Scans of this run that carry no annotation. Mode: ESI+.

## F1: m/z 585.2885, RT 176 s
525.289  12, 526.295  4, 583.294  100, 585.289  37

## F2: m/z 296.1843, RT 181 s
80.055  10, 87.042  11, 89.059  100, 102.068  12, 107.064  5, 124.084  9, 131.073  5, 133.088  68
134.089  4, 155.098  15, 177.111  22, 214.113  4, 221.142  10, 283.172  8

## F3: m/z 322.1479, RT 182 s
96.049  14, 103.039  18, 136.075  25, 164.070  30, 178.082  9, 182.080  30, 190.127  14, 200.029  11
203.078  10, 267.206  9, 269.118  20, 292.154  10, 313.693  9, 322.148  100

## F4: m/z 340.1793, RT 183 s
89.059  2, 133.086  2, 144.078  1, 166.091  1, 177.112  1, 188.111  1, 277.096  1, 337.159  1
337.673  2, 338.174  6, 338.670  1, 340.180  100

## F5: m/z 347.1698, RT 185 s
89.061  3, 102.067  3, 142.942  3, 147.033  3, 182.055  3, 207.012  3, 226.092  5, 294.108  3
295.094  4, 314.393  3, 338.059  4, 345.149  4, 345.655  4, 347.167  100

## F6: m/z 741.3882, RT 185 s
105.899  1, 133.088  2, 178.135  2, 195.023  2, 255.056  1, 356.010  1, 464.016  1, 543.964  1
708.233  1, 720.444  2, 724.443  2, 737.454  2, 739.299  1, 741.385  100

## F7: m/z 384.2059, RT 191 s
89.060  8, 133.086  6, 144.078  4, 166.089  4, 177.111  2, 188.107  2, 210.115  1, 221.138  1
232.128  2, 373.216  3, 373.714  3, 381.699  4, 382.199  4, 384.206  100

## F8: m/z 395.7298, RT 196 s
87.043  9, 89.059  100, 90.063  9, 133.087  71, 144.078  62, 166.092  54, 175.099  14, 177.113  40
188.106  9, 210.117  30, 232.130  28, 254.143  12, 309.189  8, 394.216  10

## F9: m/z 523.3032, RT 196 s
87.041  14, 89.060  100, 133.085  59, 134.086  21, 155.072  19, 177.112  27, 195.128  31, 239.149  15
243.133  19, 283.170  18, 287.150  18, 305.164  14, 520.265  30, 521.282  16

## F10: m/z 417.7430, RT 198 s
89.059  100, 133.086  64, 134.089  7, 144.078  45, 155.097  8, 166.090  69, 175.096  6, 177.112  31
178.117  5, 188.104  37, 210.119  18, 221.143  13, 232.133  6, 254.145  6

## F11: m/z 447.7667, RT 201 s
89.060  100, 103.038  15, 133.086  55, 144.076  17, 155.101  9, 166.091  33, 177.113  44, 188.103  35
210.115  38, 221.141  13, 232.128  18, 254.144  20, 439.256  53, 439.756  13

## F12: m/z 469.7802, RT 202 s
89.059  100, 133.086  89, 144.078  32, 166.089  49, 177.112  49, 188.104  24, 210.117  29, 221.139  25
232.131  38, 254.144  23, 276.155  18, 450.281  19, 461.267  63, 461.773  37

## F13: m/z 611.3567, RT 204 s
89.059  70, 133.086  100, 177.112  49, 195.121  16, 221.135  13, 239.149  13, 243.124  21, 283.174  24
371.229  16, 600.339  24, 600.838  24, 608.314  32, 608.818  24, 609.322  16

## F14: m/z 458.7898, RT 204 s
89.059  85, 103.040  15, 124.081  23, 131.070  9, 133.086  100, 134.090  8, 155.099  15, 166.088  19
177.115  47, 188.105  15, 199.127  19, 221.142  13, 243.151  11, 450.289  9

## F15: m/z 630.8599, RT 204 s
89.060  35, 133.087  52, 177.113  29, 261.133  17, 349.190  21, 437.234  33, 481.261  23, 482.270  14
611.359  19, 619.872  22, 620.375  15, 622.349  100, 622.849  83, 623.353  22

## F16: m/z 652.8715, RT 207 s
89.059  42, 133.085  57, 177.112  22, 221.137  17, 305.157  17, 349.180  17, 393.207  23, 437.242  18
481.263  17, 569.317  18, 641.880  16, 644.361  100, 644.864  66, 645.368  28

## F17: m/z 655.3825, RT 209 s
87.043  24, 89.059  84, 133.087  100, 137.062  28, 177.112  57, 239.146  21, 371.228  25, 507.285  25
627.325  20, 652.338  43, 652.850  31, 653.375  28, 653.413  25, 653.874  21

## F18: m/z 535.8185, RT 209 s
89.060  87, 133.085  96, 144.078  24, 166.090  23, 177.113  76, 188.105  35, 210.118  42, 232.132  48
276.156  14, 524.831  23, 525.327  14, 527.306  100, 527.808  37, 535.819  73

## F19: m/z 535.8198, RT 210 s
89.060  100, 133.087  60, 166.088  20, 177.112  36, 188.104  19, 210.118  23, 221.138  22, 232.134  16
254.142  37, 276.152  14, 527.307  61, 527.811  31, 528.320  15, 535.812  41

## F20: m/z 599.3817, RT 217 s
89.059  78, 133.086  100, 144.076  29, 166.093  26, 177.113  66, 210.117  26, 221.139  28, 232.131  26
276.160  31, 590.870  69, 591.362  35, 593.347  81, 593.848  44, 599.377  59

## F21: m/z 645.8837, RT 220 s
89.059  44, 133.086  75, 144.079  10, 177.113  34, 232.133  10, 254.145  10, 626.380  13, 634.891  16
635.391  10, 637.374  32, 637.878  12, 643.403  21, 643.910  27, 645.885  100

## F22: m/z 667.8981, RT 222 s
87.047  10, 89.059  43, 133.087  57, 144.077  9, 177.114  17, 221.140  13, 254.141  9, 276.152  10
656.911  21, 659.383  27, 659.886  19, 665.415  36, 665.920  16, 667.898  100

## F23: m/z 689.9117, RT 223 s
89.060  56, 133.086  64, 144.078  15, 177.113  26, 210.120  12, 678.923  41, 679.425  14, 679.927  16
681.409  13, 681.910  14, 686.872  11, 687.434  30, 687.939  48, 689.908  100

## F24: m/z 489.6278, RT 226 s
80.052  23, 87.045  19, 89.060  100, 124.080  17, 133.085  84, 144.076  27, 155.098  20, 166.092  44
177.113  91, 188.104  43, 190.099  15, 210.118  64, 221.139  14, 232.129  17

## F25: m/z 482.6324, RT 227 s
80.055  21, 87.043  14, 89.061  72, 102.068  20, 124.082  22, 131.071  12, 133.087  100, 146.094  14
155.096  15, 166.093  21, 177.114  71, 188.105  21, 199.126  18, 221.139  29

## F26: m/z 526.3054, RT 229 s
89.059  83, 124.080  25, 133.085  100, 144.078  24, 166.090  25, 177.113  56, 188.103  60, 199.126  22
210.118  38, 221.139  24, 232.131  33, 243.149  23, 254.142  51, 520.636  23

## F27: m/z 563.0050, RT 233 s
87.043  16, 89.060  67, 102.068  18, 124.084  14, 133.087  100, 155.100  35, 166.091  16, 177.112  61
188.106  12, 199.128  24, 210.118  12, 221.138  19, 232.130  25, 265.163  13

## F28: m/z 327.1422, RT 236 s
89.058  5, 109.098  2, 184.991  3, 205.077  2, 213.071  2, 223.097  11, 226.076  3, 259.090  2
272.760  2, 286.063  3, 297.004  3, 305.782  4, 318.658  2, 327.142  100

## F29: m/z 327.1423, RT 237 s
83.051  1, 109.086  1, 127.002  1, 133.103  1, 149.907  1, 173.064  1, 213.073  10, 223.097  8
255.171  1, 263.219  1, 267.099  1, 306.082  1, 309.204  1, 327.142  100

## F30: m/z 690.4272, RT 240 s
89.061  20, 133.088  26, 197.119  16, 198.125  11, 215.129  74, 216.122  11, 303.181  13, 304.163  11
304.187  12, 324.121  11, 622.023  15, 673.399  25, 674.392  13, 690.421  100

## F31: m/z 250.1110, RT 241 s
104.096  5, 109.103  9, 134.047  26, 165.020  13, 182.051  100, 183.053  18, 194.053  17, 199.073  7
204.933  5, 210.188  6, 234.080  5, 245.971  7, 250.114  66

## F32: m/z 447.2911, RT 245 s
128.072  5, 161.134  8, 271.207  12, 428.316  100, 429.320  28, 430.324  7, 447.296  21

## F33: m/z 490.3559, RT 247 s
135.080  19, 147.116  12, 161.134  44, 255.212  23, 273.223  100, 274.229  25, 395.295  18, 412.322  42
413.322  26, 430.331  82, 431.341  16, 443.314  19, 472.344  21, 473.345  23

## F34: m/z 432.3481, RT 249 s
95.087  7, 131.087  8, 161.135  35, 255.212  18, 271.208  53, 273.221  25, 412.323  36, 413.321  25
414.335  100, 415.294  8, 415.339  41, 416.339  10, 430.337  40, 432.346  57

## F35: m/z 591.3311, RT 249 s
87.040  8, 89.065  13, 102.070  15, 124.078  10, 133.085  24, 146.095  25, 155.100  27, 177.118  18
188.104  11, 199.128  16, 221.141  19, 466.234  22, 589.318  10, 591.338  100

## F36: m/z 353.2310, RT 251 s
90.064  6, 111.083  6, 119.080  9, 136.008  6, 144.084  8, 172.080  6, 199.978  6, 210.152  6
246.926  7, 275.294  8, 287.116  6, 307.143  6, 351.217  14, 353.231  100

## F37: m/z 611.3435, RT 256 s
125.026  13, 133.088  25, 150.095  15, 168.103  74, 169.105  17, 199.121  11, 253.139  15, 258.141  13
275.175  11, 276.172  14, 293.186  58, 501.421  11, 568.880  11, 611.340  100

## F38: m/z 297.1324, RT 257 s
74.934  11, 96.090  8, 99.080  8, 138.056  9, 155.111  11, 199.064  9, 215.135  11, 229.074  8
237.112  14, 254.109  14, 261.219  9, 282.253  8, 295.148  11, 297.128  100

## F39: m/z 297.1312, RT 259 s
81.068  5, 116.073  6, 150.017  3, 175.026  4, 193.983  5, 198.081  5, 215.129  4, 237.111  16
251.056  3, 263.174  4, 289.090  4, 289.148  3, 295.148  20, 297.129  100

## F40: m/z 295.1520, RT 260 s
121.101  4, 138.025  4, 166.096  4, 180.081  4, 181.035  5, 198.031  4, 203.079  4, 216.175  5
223.124  4, 233.127  4, 235.132  7, 276.139  5, 279.223  8, 295.150  100

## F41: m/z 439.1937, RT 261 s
95.092  10, 121.096  16, 161.134  12, 199.143  11, 228.992  10, 258.982  9, 364.730  9, 378.157  14
379.173  18, 380.176  16, 425.309  9, 437.183  21, 437.234  21, 439.195  100

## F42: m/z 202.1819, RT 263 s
157.175  2, 174.186  35, 175.190  5, 180.984  5, 183.140  6, 184.173  20, 185.103  3, 185.175  4
186.081  3, 202.181  100

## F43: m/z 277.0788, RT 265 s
93.067  2, 163.055  7, 164.062  3, 165.070  50, 166.074  12, 199.028  6, 201.032  3, 226.079  4
236.068  2, 239.090  7, 240.095  4, 241.102  23, 242.108  15, 277.078  100

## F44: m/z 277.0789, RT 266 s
164.064  6, 165.070  100, 166.074  9, 199.034  11, 200.033  5, 201.027  4, 215.087  3, 226.078  5
239.086  6, 240.091  8, 241.102  24, 242.109  24, 243.115  6, 277.078  92

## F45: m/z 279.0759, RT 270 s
164.061  10, 165.070  100, 166.074  40, 200.032  8, 215.088  9, 239.085  39, 240.093  8, 241.101  34
242.109  31, 243.109  12, 277.077  40, 277.143  11, 277.225  10, 279.075  91

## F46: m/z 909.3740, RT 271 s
193.050  15, 201.157  10, 269.265  10, 343.072  10, 379.200  9, 425.226  12, 450.894  9, 471.113  9
536.649  11, 755.935  10, 763.928  11, 837.222  10, 905.391  19, 909.374  100

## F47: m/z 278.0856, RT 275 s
86.095  3, 163.058  5, 165.071  100, 166.074  9, 199.029  12, 201.025  9, 239.086  17, 240.089  6
241.102  55, 242.108  31, 243.111  4, 278.082  16

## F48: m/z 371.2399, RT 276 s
111.115  5, 134.091  7, 149.092  6, 177.126  8, 179.141  5, 183.135  5, 225.965  6, 247.931  6
329.215  5, 355.954  6, 358.016  6, 369.233  7, 369.299  6, 371.242  100

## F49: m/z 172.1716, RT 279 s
100.075  5, 105.070  6, 108.914  12, 112.125  7, 115.077  7, 135.118  15, 143.086  7, 148.977  11
155.104  9, 167.949  8, 172.172  100

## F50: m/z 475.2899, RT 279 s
89.044  7, 102.056  15, 133.084  6, 221.151  6, 273.123  6, 273.220  11, 279.169  6, 375.157  5
399.186  5, 414.343  6, 435.289  5, 454.330  12, 473.329  9, 475.286  100

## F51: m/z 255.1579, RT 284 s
89.062  4, 130.082  7, 142.060  4, 147.118  4, 159.010  5, 193.076  3, 219.046  5, 227.942  5
236.237  6, 236.944  4, 239.154  9, 240.152  10, 253.142  5, 255.160  100

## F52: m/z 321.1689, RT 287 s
95.084  5, 115.085  9, 149.135  8, 180.138  7, 191.112  9, 227.188  6, 261.056  5, 261.131  12
274.070  5, 280.816  6, 288.068  6, 304.127  6, 319.214  5, 321.168  100

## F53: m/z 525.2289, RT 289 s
120.088  22, 145.100  18, 161.130  19, 165.090  19, 166.099  16, 241.180  12, 248.183  13, 455.257  12
462.357  13, 467.223  17, 510.251  17, 510.298  13, 523.108  13, 525.234  100

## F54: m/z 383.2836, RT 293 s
171.139  100, 172.143  13, 365.254  13

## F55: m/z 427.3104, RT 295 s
89.060  4, 171.138  100, 172.141  12, 409.280  19, 410.280  4

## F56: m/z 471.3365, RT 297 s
133.085  3, 171.139  100, 172.142  11, 453.306  16, 454.308  4, 471.337  5

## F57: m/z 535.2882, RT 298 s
74.989  5, 80.057  4, 127.992  4, 143.104  4, 171.141  7, 183.075  4, 204.058  3, 261.131  9
270.160  3, 290.146  3, 383.290  5, 495.207  4, 533.293  25, 535.290  100

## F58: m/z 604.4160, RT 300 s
89.060  5, 133.087  7, 171.139  100, 172.142  10, 585.385  19, 586.387  6, 602.412  57, 604.415  4

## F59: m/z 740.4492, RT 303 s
595.332  4, 596.332  2, 736.482  2, 737.487  2, 738.445  2, 740.449  100

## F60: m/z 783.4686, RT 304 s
87.043  1, 89.062  1, 117.073  1, 171.140  11, 172.141  1, 279.169  1, 391.285  2, 639.354  1
746.931  1, 779.515  6, 780.519  2, 781.344  2, 781.503  1, 783.472  100

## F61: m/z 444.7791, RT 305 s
89.059  30, 127.115  19, 133.083  15, 166.086  9, 171.137  100, 172.139  13, 177.112  17, 225.160  10
371.185  9, 391.140  10, 427.285  48, 428.293  18, 429.280  14, 437.272  10

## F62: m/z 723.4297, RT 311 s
85.066  7, 117.075  7, 119.086  8, 271.143  7, 281.135  7, 355.126  6, 371.266  8, 411.250  100
412.254  16, 435.224  6, 561.297  7, 721.409  17, 721.454  20, 723.438  9

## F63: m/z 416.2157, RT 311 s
119.086  100, 120.090  10, 133.065  4, 135.080  17, 136.084  3, 281.135  5

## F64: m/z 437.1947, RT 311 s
277.004  7, 357.148  6, 369.082  7, 387.151  5, 389.146  6, 391.152  7, 406.169  7, 409.162  5
414.157  6, 415.197  5, 425.186  6, 430.135  13, 435.286  5, 437.191  100

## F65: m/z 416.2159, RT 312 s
119.086  100, 120.089  14, 135.080  13, 147.066  4, 416.217  5

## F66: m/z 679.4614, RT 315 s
142.091  3, 167.109  3, 184.115  3, 196.240  3, 254.141  4, 349.183  3, 363.180  3, 387.210  4
635.384  5, 655.314  3, 659.453  3, 676.473  4, 677.430  5, 679.460  100

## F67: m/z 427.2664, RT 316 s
130.163  4, 155.010  4, 247.181  4, 254.226  5, 254.248  8, 285.204  3, 285.243  100, 286.248  25
365.207  3, 408.213  4, 408.257  12, 409.274  3, 425.262  4, 427.264  11

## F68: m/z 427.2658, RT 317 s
179.106  5, 187.143  4, 216.062  6, 254.256  10, 285.184  5, 285.245  100, 286.245  27, 292.019  5
343.123  5, 381.083  5, 408.243  14, 425.216  7, 425.293  11, 427.262  12

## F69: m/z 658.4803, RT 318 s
117.091  100, 118.094  13, 133.093  10, 175.133  71, 176.141  12, 233.174  51, 234.177  12, 291.222  29
349.260  16, 357.142  21, 655.267  13, 655.370  9, 656.328  12, 658.484  13

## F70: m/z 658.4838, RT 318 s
115.074  11, 117.090  100, 118.095  8, 133.085  7, 135.116  9, 175.132  70, 176.133  19, 185.155  14
233.175  68, 291.219  31, 349.258  11, 655.299  8, 655.343  7, 658.493  9

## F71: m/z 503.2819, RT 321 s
96.082  5, 133.064  5, 171.098  5, 175.114  7, 227.153  6, 307.194  9, 320.676  6, 409.311  6
427.227  12, 457.139  5, 457.269  11, 487.356  6, 501.297  13, 503.283  100

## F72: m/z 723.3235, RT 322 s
133.088  11, 208.099  9, 357.278  12, 405.166  14, 415.278  15, 483.222  10, 545.152  9, 663.308  22
665.318  21, 703.306  17, 721.297  10, 721.433  40, 721.479  19, 723.316  100

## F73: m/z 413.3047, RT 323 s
119.086  20, 121.101  11, 125.098  11, 135.084  17, 147.123  11, 163.116  25, 171.121  12, 175.143  10
231.169  17, 233.197  12, 279.001  10, 351.128  11, 411.198  57, 413.303  100

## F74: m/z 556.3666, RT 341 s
81.069  10, 87.045  22, 131.072  22, 145.093  10, 171.139  100, 172.141  9, 175.097  8, 177.113  13
199.170  37, 439.268  13, 539.337  10, 553.345  15, 554.340  18, 556.367  82

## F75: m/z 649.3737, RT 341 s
85.103  6, 124.079  7, 131.086  9, 144.090  8, 147.118  6, 171.118  8, 177.114  9, 204.158  6
227.204  6, 345.205  9, 494.307  7, 591.362  7, 647.442  10, 649.376  100

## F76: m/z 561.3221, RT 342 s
145.104  4, 159.120  3, 161.134  3, 173.135  4, 184.071  3, 199.172  3, 228.200  3, 259.210  5
523.430  5, 553.276  3, 558.382  5, 559.359  3, 559.384  4, 561.324  100

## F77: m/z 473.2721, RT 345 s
89.061  3, 95.086  3, 155.014  3, 163.999  2, 173.014  2, 177.166  2, 329.148  2, 357.223  2
426.221  2, 439.306  2, 445.243  3, 449.153  2, 454.748  2, 473.272  100

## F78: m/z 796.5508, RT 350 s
171.142  4, 215.130  6, 313.275  12, 433.231  7, 436.285  3, 437.257  3, 454.295  26, 455.295  5
476.281  7, 707.450  3, 793.488  9, 793.590  5, 793.963  3, 796.550  100

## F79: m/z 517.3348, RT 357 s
85.067  4, 89.057  5, 149.134  4, 173.132  4, 243.208  4, 261.224  5, 275.194  5, 381.267  4
442.292  4, 449.173  7, 473.197  4, 514.344  8, 515.354  12, 517.335  100

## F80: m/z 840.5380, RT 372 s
227.203  3, 228.204  2, 639.354  3, 836.583  3, 837.502  6, 838.006  5, 838.505  3, 839.005  1
840.538  100

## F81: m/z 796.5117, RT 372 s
89.059  1, 133.086  1, 227.201  2, 228.205  2, 595.328  3, 792.560  2, 793.476  9, 793.978  7
794.479  4, 794.978  2, 796.512  100

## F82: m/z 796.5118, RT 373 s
227.202  2, 228.204  2, 595.332  2, 792.560  2, 793.477  3, 793.981  3, 796.511  100

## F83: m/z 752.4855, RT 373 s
89.060  1, 133.087  2, 227.201  2, 228.206  1, 551.306  3, 749.451  3, 749.951  3, 750.456  2
752.486  100

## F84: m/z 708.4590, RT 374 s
89.060  2, 133.086  2, 177.113  2, 507.278  2, 705.426  3, 705.928  2, 708.459  100

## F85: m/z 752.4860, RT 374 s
133.086  1, 227.201  2, 551.306  3, 749.451  1, 749.954  1, 752.486  100

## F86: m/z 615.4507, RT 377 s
89.059  4, 133.086  6, 227.201  100, 228.205  17, 553.397  3, 597.422  12, 598.425  4, 615.452  13

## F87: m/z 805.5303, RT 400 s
87.043  2, 89.060  3, 124.082  2, 161.132  2, 309.279  2, 327.274  2, 369.281  2, 451.285  3
751.404  2, 801.569  4, 802.472  2, 803.489  3, 804.004  2, 805.527  100

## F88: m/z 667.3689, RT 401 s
133.087  9, 227.200  7, 255.231  5, 307.263  6, 325.275  8, 485.322  5, 487.303  7, 547.327  14
605.369  5, 607.345  22, 608.342  6, 664.419  9, 665.385  26, 667.368  100

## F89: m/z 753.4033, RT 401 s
307.268  14, 325.274  20, 513.316  8, 573.345  10, 633.360  12, 691.401  7, 693.384  23, 694.379  10
749.469  37, 750.421  10, 750.475  39, 751.431  27, 751.481  25, 753.406  100

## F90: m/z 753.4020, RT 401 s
307.264  6, 325.277  8, 453.293  7, 513.314  6, 571.362  6, 573.336  9, 633.357  11, 693.379  16
694.381  7, 749.468  36, 750.469  31, 751.437  20, 751.468  18, 753.406  100

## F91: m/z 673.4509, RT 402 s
121.103  1, 133.086  1, 165.094  1, 175.097  1, 221.138  1, 309.279  1, 311.283  1, 374.265  1
399.255  1, 670.383  1, 670.498  1, 671.438  1, 671.517  1, 673.449  100

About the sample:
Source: Homo sapiens
Acquired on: maXis impact HD
Study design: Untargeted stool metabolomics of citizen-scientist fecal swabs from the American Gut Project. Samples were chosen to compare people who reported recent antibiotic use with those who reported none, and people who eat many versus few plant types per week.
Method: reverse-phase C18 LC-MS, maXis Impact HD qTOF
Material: stool (fecal swab)
Extract: 90% ethanol-water
Title: American Gut Phase 1 - Metabolomics
Repository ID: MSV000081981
